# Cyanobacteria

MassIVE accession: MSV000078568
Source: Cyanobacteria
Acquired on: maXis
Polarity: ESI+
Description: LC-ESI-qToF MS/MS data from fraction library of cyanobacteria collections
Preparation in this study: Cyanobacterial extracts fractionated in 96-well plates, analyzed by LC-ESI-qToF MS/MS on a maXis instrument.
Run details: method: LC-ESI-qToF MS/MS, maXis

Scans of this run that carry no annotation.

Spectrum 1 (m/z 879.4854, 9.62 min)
DOMINANT (> 50 %):
471.1041, 473.1014
MAJOR (15–50 %):
172.1174, 472.1051
MINOR (4–15 %):
190.0529, 309.9705, 456.2844, 474.1081, 475.0981, 522.6047, 527.1921, 566.8822, 608.8961, 640.5483

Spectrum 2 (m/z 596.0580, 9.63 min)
DOMINANT (> 50 %):
144.0820, 525.3082, 525.3439, 587.4023, 587.9111, 593.3676
MAJOR (15–50 %):
166.0902, 265.9664, 419.2172, 421.2280, 585.4294, 588.4161, 588.8651, 594.3758

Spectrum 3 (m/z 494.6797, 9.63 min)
DOMINANT (> 50 %):
226.9543
MAJOR (15–50 %):
158.9639, 242.3066, 243.2832, 261.1083, 323.1859, 336.0054, 367.3285, 368.2530, 439.4547, 464.2845, 481.2736, 492.2951, 492.4203

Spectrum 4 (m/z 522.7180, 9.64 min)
DOMINANT (> 50 %):
113.0583, 122.0530, 176.0461, 252.8822, 270.3083, 271.3147, 300.8605, 319.1529, 453.3018, 485.2891, 485.7889, 519.3344, 520.3938
MAJOR (15–50 %):
390.8540

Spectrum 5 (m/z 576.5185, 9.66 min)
DOMINANT (> 50 %):
565.8998, 573.8981, 573.9078, 574.4055, 574.9045
MAJOR (15–50 %):
93.9988, 226.9535, 299.1543, 380.2816, 499.2209, 516.2983, 544.3243, 565.3889, 566.8995

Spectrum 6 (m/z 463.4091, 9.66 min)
DOMINANT (> 50 %):
423.3254
MAJOR (15–50 %):
131.0703, 141.0866, 194.9892, 210.1199, 264.9191, 295.1584, 346.9806, 393.2215, 399.2178, 424.3304, 431.4617, 460.3910, 461.3518

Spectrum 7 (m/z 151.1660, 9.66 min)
DOMINANT (> 50 %):
135.1044
MAJOR (15–50 %):
136.1067
MINOR (4–15 %):
58.8877, 62.0282, 94.0702, 105.9834, 106.0633, 108.0769, 118.0720, 120.0807, 128.9626, 132.0677, 134.0972, 149.0253

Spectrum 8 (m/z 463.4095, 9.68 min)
DOMINANT (> 50 %):
157.0465, 219.1030, 239.0620, 393.2133, 421.3201, 423.3190, 441.3958, 460.2594, 463.4139
MAJOR (15–50 %):
125.0919, 226.9504, 351.1966, 397.2480, 460.2947

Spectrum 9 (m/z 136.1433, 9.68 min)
DOMINANT (> 50 %):
121.0874
MAJOR (15–50 %):
75.9722, 106.0616, 107.0724, 108.0766, 122.0847, 134.0967
MINOR (4–15 %):
118.0566, 120.0768

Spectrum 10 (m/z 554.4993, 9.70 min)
DOMINANT (> 50 %):
232.1237, 551.3533, 551.8993, 552.3950
MAJOR (15–50 %):
158.9675, 336.2605, 356.2857, 417.2384, 490.3293, 502.3376, 543.8928, 544.3706, 551.8229, 552.8860

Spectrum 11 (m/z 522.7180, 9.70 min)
DOMINANT (> 50 %):
417.2595, 477.3091, 519.3519, 520.5810
MAJOR (15–50 %):
157.1239, 184.9011, 215.0429, 250.1177, 270.3146, 279.1542, 347.2177, 436.2983, 455.1503, 455.2761

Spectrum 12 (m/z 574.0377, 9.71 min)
DOMINANT (> 50 %):
113.1302, 135.0062, 157.1039, 210.1227, 235.1008, 298.6726, 439.2476, 439.7490, 536.3724, 542.3401, 549.4799, 563.4244, 565.4093, 565.9033

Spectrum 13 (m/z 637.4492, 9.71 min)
DOMINANT (> 50 %):
226.9513, 559.2703
MAJOR (15–50 %):
430.9119, 459.2274, 477.2333, 499.2196, 503.2440, 560.2710, 569.3088, 578.2800, 587.2673, 588.2697, 619.2886, 634.4429

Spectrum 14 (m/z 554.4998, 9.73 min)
DOMINANT (> 50 %):
551.3572, 551.8909, 552.3849, 552.8981
MAJOR (15–50 %):
144.0801, 220.0494, 232.1229, 254.1436, 417.2393, 521.3283, 543.8825, 544.3868, 551.6313, 551.8262

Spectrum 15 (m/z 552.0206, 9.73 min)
DOMINANT (> 50 %):
543.3793
MAJOR (15–50 %):
177.1101, 183.0581, 210.1081, 254.1457, 320.1912, 358.2841, 421.2425, 477.3391, 481.2665, 528.3481, 543.8782, 549.3437, 550.3463

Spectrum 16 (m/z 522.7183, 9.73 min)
DOMINANT (> 50 %):
181.0602, 184.8867, 221.1398, 309.2035, 338.1875, 371.1600, 376.2642, 388.8575, 389.2736, 417.3445, 434.8403, 454.3649, 520.3293, 520.3773

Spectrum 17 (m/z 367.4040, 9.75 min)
DOMINANT (> 50 %):
143.0880, 176.9258, 193.2006, 220.9294, 254.2944, 266.2478, 302.2484, 320.2582, 320.8703, 327.2430, 350.2786, 364.8156, 365.1160, 367.4083

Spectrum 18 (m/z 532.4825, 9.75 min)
DOMINANT (> 50 %):
93.8577, 177.1111, 226.9476, 232.1471, 245.0670, 254.1453, 276.1530, 339.2068, 368.3494, 375.2145, 395.2352, 468.1022, 529.8093, 529.8784

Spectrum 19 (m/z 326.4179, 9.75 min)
DOMINANT (> 50 %):
102.1086, 256.2650
MAJOR (15–50 %):
97.0654, 173.8716, 196.1991, 224.1112, 239.1322, 241.1395, 257.2612, 261.1267, 270.2791, 285.2771, 285.3040, 324.2304

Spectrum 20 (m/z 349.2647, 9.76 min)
DOMINANT (> 50 %):
231.1356, 274.1199, 318.6792, 347.2214
MAJOR (15–50 %):
237.1119, 282.8993, 309.2065, 347.1389, 347.1902, 349.2619

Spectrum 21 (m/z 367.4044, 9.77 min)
DOMINANT (> 50 %):
149.1197, 167.2119, 173.1245, 247.1300, 287.1348, 291.1645, 314.2120, 364.8038, 365.1015, 365.1293, 365.1613, 365.2006, 365.3133

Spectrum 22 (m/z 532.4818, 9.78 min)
DOMINANT (> 50 %):
521.8737, 522.3602, 529.8867, 530.3818
MAJOR (15–50 %):
152.0715, 166.0916, 232.1195, 232.1407, 373.7432, 380.8040, 396.2282, 463.1897, 521.3580, 530.8798

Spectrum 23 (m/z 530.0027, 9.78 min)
DOMINANT (> 50 %):
133.0844, 158.9633, 395.7278, 521.3588, 521.8616, 525.2980, 527.3911, 528.4155
MAJOR (15–50 %):
322.8732, 373.2048, 404.2291, 513.5374, 518.8218, 527.8253

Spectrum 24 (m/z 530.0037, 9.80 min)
DOMINANT (> 50 %):
395.2286, 521.3648, 521.8736
MAJOR (15–50 %):
133.0852, 166.0842, 210.1277, 226.9568, 380.7888, 396.2281, 463.2410, 518.8958, 527.2939, 527.3910, 528.3992

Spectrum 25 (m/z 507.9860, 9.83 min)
DOMINANT (> 50 %):
499.3524, 506.4730
MAJOR (15–50 %):
177.1084, 212.2359, 305.1646, 320.6821, 336.7706, 373.2091, 439.1737, 471.1106, 505.3285, 506.2728, 506.3221, 506.3669

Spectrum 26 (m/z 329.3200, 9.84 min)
DOMINANT (> 50 %):
285.2752, 286.2846
MAJOR (15–50 %):
109.0696, 123.1143, 193.0484, 207.1961, 244.7773, 262.1371, 268.2658, 280.1548, 287.9481, 304.2994, 323.9647, 327.1564

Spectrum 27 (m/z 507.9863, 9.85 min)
DOMINANT (> 50 %):
499.3553
MAJOR (15–50 %):
144.0773, 166.1010, 188.1044, 189.1043, 254.1459, 298.1766, 351.2285, 373.2742, 380.7797, 437.2421, 451.8014, 478.2817, 499.8589

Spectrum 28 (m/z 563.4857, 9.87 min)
DOMINANT (> 50 %):
179.0699, 561.3987
MAJOR (15–50 %):
226.9474, 246.1421, 362.9286, 449.2790, 467.2401, 537.0204, 560.3938
MINOR (4–15 %):
158.9615, 158.9791, 451.2298, 529.3339, 529.8193

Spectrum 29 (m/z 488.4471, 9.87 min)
DOMINANT (> 50 %):
133.0865, 147.0441, 210.1215, 218.9193, 307.1725, 351.1957, 351.7130, 403.1849, 410.4891, 477.8353, 481.2855, 485.2780, 485.7841, 485.8626

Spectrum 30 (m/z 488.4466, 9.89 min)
DOMINANT (> 50 %):
188.1000, 351.6962, 477.3356, 478.3335, 485.3006, 485.8553
MAJOR (15–50 %):
173.0824, 276.1624, 298.1660, 329.1854, 351.2028, 419.2149, 485.8011, 486.2867

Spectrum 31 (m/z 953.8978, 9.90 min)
DOMINANT (> 50 %):
178.1131, 226.9499, 232.9690, 247.1486, 362.9262, 369.8220, 541.2344, 566.8871, 671.3384, 728.8323, 827.4183, 855.9571, 868.7944, 949.7130

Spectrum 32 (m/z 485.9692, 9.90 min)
DOMINANT (> 50 %):
351.1975, 477.3349, 477.8428
MAJOR (15–50 %):
195.1189, 210.1218, 254.1512, 319.1441, 351.7125, 364.7352, 400.3100, 443.3401, 483.3036, 483.3578, 484.3050

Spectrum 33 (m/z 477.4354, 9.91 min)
DOMINANT (> 50 %):
144.0724, 177.1180, 200.0947, 218.9166, 218.9634, 221.1302, 314.2541, 397.3615, 398.1591, 437.1987, 447.6952, 459.2880, 474.1050, 474.2559

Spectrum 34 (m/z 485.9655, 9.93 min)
DOMINANT (> 50 %):
116.0520, 144.0748, 166.0841, 232.1255, 233.1316, 307.8673, 351.7094, 360.7108, 393.3736, 421.3034, 477.3486, 483.3577, 484.2669, 484.3768

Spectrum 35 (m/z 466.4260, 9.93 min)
DOMINANT (> 50 %):
203.1772, 444.3461, 463.3044, 464.2135, 464.2943
MAJOR (15–50 %):
225.0740, 243.9404, 329.6874, 341.2469, 365.2712, 382.2457, 400.1826, 455.3220, 463.2714

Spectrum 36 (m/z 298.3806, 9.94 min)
DOMINANT (> 50 %):
107.9669, 117.9612, 119.0811, 160.1331, 184.8886, 232.9834, 239.1566, 251.9864, 256.9091, 258.2503, 279.1998, 283.1736, 289.3239, 295.2291

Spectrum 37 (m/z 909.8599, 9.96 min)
DOMINANT (> 50 %):
226.9517
MAJOR (15–50 %):
158.9602, 169.2016, 191.1373, 362.9203, 378.8188, 457.2823, 558.3851, 566.8698, 634.8694, 770.8466, 772.6725, 905.6900, 906.6862

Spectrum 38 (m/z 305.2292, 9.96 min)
DOMINANT (> 50 %):
186.8727, 237.7710, 250.1641, 303.1011
MAJOR (15–50 %):
149.0248, 303.1390, 303.1834, 303.2973

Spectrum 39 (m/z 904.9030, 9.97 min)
DOMINANT (> 50 %):
161.1242, 187.0360, 226.9519, 269.9323, 272.1139, 340.9606, 343.1649, 430.9195, 474.9414, 634.8500, 702.8657, 772.8660, 820.2405, 901.5768

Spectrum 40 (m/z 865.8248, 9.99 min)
DOMINANT (> 50 %):
226.9516, 458.7805
MAJOR (15–50 %):
158.9691, 184.8975, 245.2316, 320.8596, 324.9068, 328.0851, 386.8614, 524.8576, 606.8916, 621.8099, 629.8538, 744.8461

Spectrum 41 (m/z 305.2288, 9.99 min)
DOMINANT (> 50 %):
149.0245, 212.2325, 238.9133, 294.0060, 303.1252

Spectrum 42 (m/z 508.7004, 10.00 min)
DOMINANT (> 50 %):
379.2827, 407.3067
MAJOR (15–50 %):
133.0889, 239.1471, 256.2235, 262.0755, 370.8020, 380.2724, 428.2335, 434.8801, 440.2659, 469.3803, 499.3383, 506.3010

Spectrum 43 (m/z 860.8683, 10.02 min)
DOMINANT (> 50 %):
158.9713, 226.9499, 728.7822
MAJOR (15–50 %):
171.0599, 174.9358, 243.9438, 273.1324, 340.1493, 362.9330, 363.8737, 430.9286, 452.0132, 707.6322, 830.5247

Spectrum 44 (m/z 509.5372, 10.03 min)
DOMINANT (> 50 %):
407.3117
MAJOR (15–50 %):
268.1997, 309.2043, 337.2682, 365.2987, 395.3177, 408.3116, 409.3266, 471.1061, 491.4111, 493.4149, 507.3255
MINOR (4–15 %):
253.2044, 507.4890

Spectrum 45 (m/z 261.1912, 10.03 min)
DOMINANT (> 50 %):
248.1357, 259.0804, 259.1174
MAJOR (15–50 %):
163.8510, 241.1336

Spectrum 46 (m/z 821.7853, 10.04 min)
DOMINANT (> 50 %):
226.9491
MAJOR (15–50 %):
163.0827, 206.1696, 222.1383, 242.9383, 260.8891, 278.2204, 362.9237, 456.8407, 470.3569, 477.3264, 478.3218, 488.8023, 702.8774

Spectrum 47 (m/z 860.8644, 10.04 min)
DOMINANT (> 50 %):
270.9995, 321.8880, 362.9335, 446.3251, 446.9054, 474.1187, 477.3072, 477.3313, 541.6990, 566.8956, 740.9330, 856.5722
MAJOR (15–50 %):
252.8752, 320.8786

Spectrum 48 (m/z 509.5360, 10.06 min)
DOMINANT (> 50 %):
366.3130, 407.3166, 507.3200
MAJOR (15–50 %):
98.0324, 226.9483, 243.9595, 276.2027, 309.2582, 323.2647, 365.2953, 395.3135, 398.2872, 408.3149, 491.4025

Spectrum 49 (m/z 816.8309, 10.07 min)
DOMINANT (> 50 %):
117.0920, 158.9679, 226.9547, 381.3329, 399.2129, 476.9213, 477.9561, 523.2512, 542.4353, 786.9029
MAJOR (15–50 %):
129.9993, 595.3754, 681.5607, 725.1216

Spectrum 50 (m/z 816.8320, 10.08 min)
DOMINANT (> 50 %):
212.0562, 305.9994, 322.8665, 341.3430, 362.9310, 392.9363, 399.2170, 405.8314, 455.2928, 540.3101, 682.9636, 735.5044, 760.6901, 799.6012

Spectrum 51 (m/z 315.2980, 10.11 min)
DOMINANT (> 50 %):
104.9899, 245.1170, 313.2418, 313.3272
MAJOR (15–50 %):
253.0428, 272.3046, 303.0759, 313.2143

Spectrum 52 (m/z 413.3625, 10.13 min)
DOMINANT (> 50 %):
301.1420
MAJOR (15–50 %):
263.1438, 410.4768, 411.3416, 411.4722
MINOR (4–15 %):
129.9813, 131.8504, 221.1398, 302.1462, 342.9151, 366.3114, 394.3819, 405.4750, 413.3647

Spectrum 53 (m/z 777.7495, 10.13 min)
DOMINANT (> 50 %):
393.2919, 413.2695, 414.3136, 775.4243, 775.5166
MAJOR (15–50 %):
190.0280, 200.9520, 221.1280, 224.9793, 386.2644, 390.2635, 430.9117, 436.8509, 774.5112

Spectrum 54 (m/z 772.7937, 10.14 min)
DOMINANT (> 50 %):
413.2670
MAJOR (15–50 %):
129.9858, 158.9695, 226.9487, 362.9269, 385.2288, 414.2775, 430.9116, 566.8934
MINOR (4–15 %):
135.1078, 420.8835, 501.9181, 635.8329, 705.2749

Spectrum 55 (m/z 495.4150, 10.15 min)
DOMINANT (> 50 %):
226.9507
MAJOR (15–50 %):
133.0892, 158.9679, 242.3059, 294.9315, 325.3347, 364.7969, 393.2521, 430.9266, 463.2701, 467.0784, 492.2979, 493.2405, 493.3006

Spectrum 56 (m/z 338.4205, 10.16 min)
DOMINANT (> 50 %):
303.3055, 321.3173
MAJOR (15–50 %):
105.0735, 114.0876, 135.1142, 136.1272, 142.1228, 166.1718, 209.2263, 226.2193, 268.2656, 282.2907, 304.3124, 322.3196

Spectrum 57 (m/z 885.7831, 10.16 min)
DOMINANT (> 50 %):
495.2999
MAJOR (15–50 %):
226.9518, 413.2673
MINOR (4–15 %):
288.9352, 292.1334, 301.1471, 414.2689, 434.2923, 494.5682, 495.5684, 496.3012, 497.3082, 498.8864, 553.8999

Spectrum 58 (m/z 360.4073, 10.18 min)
DOMINANT (> 50 %):
158.9658, 226.9501, 358.1474
MAJOR (15–50 %):
159.9695, 237.1301, 268.3043, 276.2288, 279.1001, 279.8651, 291.1375, 341.2104, 343.1980

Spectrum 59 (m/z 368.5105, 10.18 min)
DOMINANT (> 50 %):
127.0371
MAJOR (15–50 %):
145.0473, 257.1747
MINOR (4–15 %):
99.0440, 145.0894, 171.1197, 231.1022, 245.0762, 253.8802, 288.3433, 292.3065, 297.8195, 301.1793, 350.3081

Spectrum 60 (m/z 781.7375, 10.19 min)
DOMINANT (> 50 %):
391.2825, 413.2665
MAJOR (15–50 %):
301.1409, 392.2864, 414.2701
MINOR (4–15 %):
181.0811, 290.0148, 381.3307, 409.2494, 415.2680, 418.3318, 441.2918, 777.5623, 778.5700
